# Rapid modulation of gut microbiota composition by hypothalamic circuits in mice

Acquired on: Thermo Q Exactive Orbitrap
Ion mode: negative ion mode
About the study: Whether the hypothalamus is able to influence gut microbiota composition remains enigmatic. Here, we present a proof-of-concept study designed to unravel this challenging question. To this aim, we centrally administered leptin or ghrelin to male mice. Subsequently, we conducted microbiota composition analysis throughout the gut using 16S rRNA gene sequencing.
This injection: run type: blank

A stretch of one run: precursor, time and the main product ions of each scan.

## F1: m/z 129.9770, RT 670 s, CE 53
58.9298   3
61.9883   100
91.9889   6
91.9940   5
95.0950   4
111.9815   4

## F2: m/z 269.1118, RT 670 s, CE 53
75.0131   47
77.0288   100
123.0629   49
178.9957   17
269.1109   27

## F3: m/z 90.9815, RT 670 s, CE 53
52.8701   96
56.7951   83
63.2113   100
86.3067   99

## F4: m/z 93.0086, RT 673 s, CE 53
50.1485   27
51.2253   29
54.2903   35
54.7687   28
65.0146   41
79.7122   33
93.0103   100

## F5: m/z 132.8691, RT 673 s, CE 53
68.9959   30
91.9882   6
91.9932   8
108.9095   4
112.9871   5
132.8694   100

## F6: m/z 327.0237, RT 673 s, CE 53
75.0133   36
77.0290   100
104.9262   19
123.0631   97
163.0868   19
191.0490   26

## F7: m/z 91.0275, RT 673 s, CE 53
51.1698   94
54.1128   96
60.0648   86
60.1217   94
85.6028   100

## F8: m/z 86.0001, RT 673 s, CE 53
51.1899   8
86.0003   100

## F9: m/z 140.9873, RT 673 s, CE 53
50.1764   64
51.8750   65
65.2752   70
91.9927   100
92.8683   87

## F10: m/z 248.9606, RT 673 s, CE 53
55.8987   39
65.0195   43
66.9591   40
74.9724   50
91.9941   100
99.9269   71
112.9767   46
224.0430   51

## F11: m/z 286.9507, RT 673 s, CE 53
68.9959   80
91.9895   19
112.9872   12
154.9487   22
214.9147   100
232.9262   19

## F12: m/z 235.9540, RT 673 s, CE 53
61.9884   100
63.9928   4
85.9802   3
91.9895   7
136.8550   4
139.8636   4
139.8777   3

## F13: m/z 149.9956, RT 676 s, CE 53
51.1900   26
53.6509   32
60.2473   29
75.2318   28
80.7945   34
91.7024   31
91.9895   43
93.6698   31
105.7593   36
113.4650   35
141.0428   33
144.4055   29
149.9958   100

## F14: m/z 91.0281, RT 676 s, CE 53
51.4731   92
66.4896   100
78.6575   93

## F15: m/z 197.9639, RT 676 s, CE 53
61.9884   100
68.9959   31
91.9903   7
103.9777   7
107.9894   5

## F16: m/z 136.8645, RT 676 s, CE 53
56.6106   8
69.4940   10
70.1426   10
74.0554   8
79.3731   8
93.0359   36
96.7510   10
120.7732   8
136.8642   100

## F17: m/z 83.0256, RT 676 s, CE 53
54.4038   10
54.5346   8
60.0484   9
74.2021   10
76.8907   11
81.5023   12
83.0255   100

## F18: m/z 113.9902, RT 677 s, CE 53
52.9266   24
68.9962   95
69.9995   100
91.9915   79
109.0566   30

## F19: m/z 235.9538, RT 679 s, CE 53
53.0443   1
59.3985   1
61.9883   100
71.1186   1
84.1993   1
86.4857   1
97.2298   1
126.7327   1
206.8081   1

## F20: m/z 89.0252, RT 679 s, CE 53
50.9942   6
67.8698   8
76.3076   8
76.8687   7
81.0210   7
81.2313   7
89.0253   100

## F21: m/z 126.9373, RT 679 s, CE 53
50.8977   7
81.0491   10
82.9466   100

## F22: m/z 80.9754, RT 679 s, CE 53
52.9355   68
52.9407   74
53.0321   81
55.0612   81
55.8994   91
58.9716   74
59.0372   80
59.9933   68
64.0063   84
65.8961   90
68.0829   82
71.0517   87
78.8941   100

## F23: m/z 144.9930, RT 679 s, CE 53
70.9120   47
78.9662   100
80.9963   68
91.9907   83
98.9731   90

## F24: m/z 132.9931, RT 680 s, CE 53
68.9959   100
91.9915   48
92.4232   13
101.7223   14
107.2361   14

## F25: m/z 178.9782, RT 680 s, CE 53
73.1919   11
79.5061   13
84.9913   100
177.0393   16

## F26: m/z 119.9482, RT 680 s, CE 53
52.3960   8
55.9125   9
61.9883   100
66.7693   12
78.4754   13
99.2673   9
109.2058   10
113.7866   10

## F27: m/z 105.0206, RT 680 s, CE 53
56.3895   11
59.0138   100
60.8458   12
61.7023   11
70.0899   14
80.2744   13
88.7740   13
92.1346   12

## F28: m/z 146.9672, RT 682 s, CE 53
61.9883   100

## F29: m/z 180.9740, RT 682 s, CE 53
77.0398   43
83.0257   100
106.9095   49
112.9872   56
136.1161   55

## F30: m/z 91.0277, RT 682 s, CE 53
64.0802   100
79.6403   100

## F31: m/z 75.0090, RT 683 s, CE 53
75.0091   100

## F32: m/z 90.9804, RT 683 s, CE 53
66.9068   78
74.6921   100
79.9575   81

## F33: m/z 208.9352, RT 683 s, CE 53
60.0506   78
69.9543   62
88.9951   68
123.1401   100
190.0901   74

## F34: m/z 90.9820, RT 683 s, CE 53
50.0460   77
66.2004   84
68.7704   100
78.5886   95
80.8914   91
85.7772   82

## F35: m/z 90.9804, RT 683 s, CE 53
53.7264   75
59.6294   100
80.0124   80
86.0544   93

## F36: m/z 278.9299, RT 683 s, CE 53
91.9895   34
91.9947   16
109.1447   17
214.9151   100

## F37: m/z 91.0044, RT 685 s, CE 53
51.1764   70
53.0580   91
54.2198   100
71.3531   80
72.6131   84

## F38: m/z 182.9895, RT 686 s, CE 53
68.9958   100
112.9871   25

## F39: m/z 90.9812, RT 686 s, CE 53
51.0191   77
53.9742   87
62.0411   97
78.0446   100

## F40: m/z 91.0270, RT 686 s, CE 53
59.8125   95
81.2980   100

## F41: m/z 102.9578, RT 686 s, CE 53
50.2059   79
61.9887   100
63.5925   92
64.6300   97
67.3527   100
87.3419   94

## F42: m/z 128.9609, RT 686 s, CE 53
84.9438   100
84.9482   18
91.9914   45
117.0644   19

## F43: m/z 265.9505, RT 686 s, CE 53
61.9883   100
63.5793   13
64.8383   12
75.5841   10
86.2928   11
91.9893   22
91.9938   15
101.1526   10
197.5370   12
214.7426   12

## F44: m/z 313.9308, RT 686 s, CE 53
61.9884   100
91.9884   23
91.9933   29
164.9417   15
242.8356   17

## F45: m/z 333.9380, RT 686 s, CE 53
61.9883   100
91.9880   16
91.9938   20
108.8751   9
174.9106   12
275.1473   10
289.2864   11
307.2235   10
311.7370   10

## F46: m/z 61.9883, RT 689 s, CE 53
61.9883   100

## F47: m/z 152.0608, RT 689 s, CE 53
107.0679   100
134.0505   46
147.5865   5
152.0607   41

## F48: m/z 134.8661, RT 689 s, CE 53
69.0835   3
73.9927   3
82.0289   3
134.8668   100

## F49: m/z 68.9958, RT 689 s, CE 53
50.4045   81
55.0145   100
59.0045   94

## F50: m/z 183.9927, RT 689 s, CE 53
68.9958   100
69.9993   65
73.9843   7
91.9922   16
112.9868   13
113.9904   20
137.9052   12

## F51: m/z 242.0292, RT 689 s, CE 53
91.9926   24
105.0521   33
174.0425   100
242.0304   13
